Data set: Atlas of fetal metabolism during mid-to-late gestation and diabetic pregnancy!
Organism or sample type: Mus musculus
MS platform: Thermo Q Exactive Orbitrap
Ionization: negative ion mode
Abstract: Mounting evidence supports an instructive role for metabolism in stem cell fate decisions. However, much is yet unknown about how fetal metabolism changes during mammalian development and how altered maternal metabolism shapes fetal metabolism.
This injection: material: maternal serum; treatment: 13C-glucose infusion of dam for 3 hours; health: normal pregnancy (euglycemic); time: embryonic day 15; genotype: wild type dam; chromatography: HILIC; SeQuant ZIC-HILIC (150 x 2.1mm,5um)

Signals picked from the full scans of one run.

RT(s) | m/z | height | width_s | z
19 | 182.9763 | 2.9e4 | 47 | -
23 | 182.9460 | 3.8e4 | 24 | -
26 | 182.9346 | 1.3e5 | 24 | -
26 | 184.9308 | 4.2e4 | 34 | -
50 | 167.0520 | 2.5e4 | 17 | -
53 | 182.8951 | 8.7e4 | 37 | -
57 | 182.9370 | 1.3e5 | 27 | -
60 | 173.9561 | 1.9e4 | 68 | -
63 | 154.9456 | 2.8e4 | 61 | -
63 | 134.9714 | 1.9e4 | 65 | -
70 | 172.9564 | 2.0e5 | 68 | -
70 | 184.9879 | 4.2e4 | 47 | -
70 | 166.0767 | 3.2e4 | 27 | -
70 | 343.0621 | 2.4e4 | 58 | -
74 | 167.0520 | 2.0e4 | 20 | -
77 | 165.9971 | 3.1e4 | 37 | -
77 | 182.9972 | 2.9e4 | 30 | -
83 | 971.5686 | 4.4e5 | 12 | -
86 | 77.4777 | 4.0e5 | 20 | -
86 | 857.5157 | 2.3e5 | 15 | -
86 | 637.3041 | 2.2e5 | 15 | -
89 | 309.2785 | 4.8e5 | 20 | -
89 | 335.1512 | 4.3e5 | 23 | 2
89 | 311.1408 | 3.9e5 | 20 | -
89 | 367.3566 | 3.5e5 | 26 | -
89 | 281.1932 | 3.0e5 | 25 | -
89 | 325.3102 | 2.9e5 | 23 | -
92 | 121.3208 | 4.9e5 | 23 | -
92 | 279.1113 | 4.5e5 | 19 | -
92 | 279.1779 | 3.9e5 | 17 | -
92 | 331.2632 | 3.6e5 | 25 | -
92 | 484.9864 | 3.5e5 | 14 | -
92 | 295.2631 | 3.3e5 | 25 | -
92 | 70.8158 | 2.8e5 | 25 | -
92 | 326.1459 | 2.5e5 | 23 | -
92 | 333.1356 | 2.5e5 | 39 | -
92 | 351.2190 | 2.5e5 | 14 | -
92 | 547.6198 | 2.3e5 | 14 | -
92 | 639.2829 | 2.0e5 | 17 | -
92 | 77.4766 | 2.0e5 | 17 | -
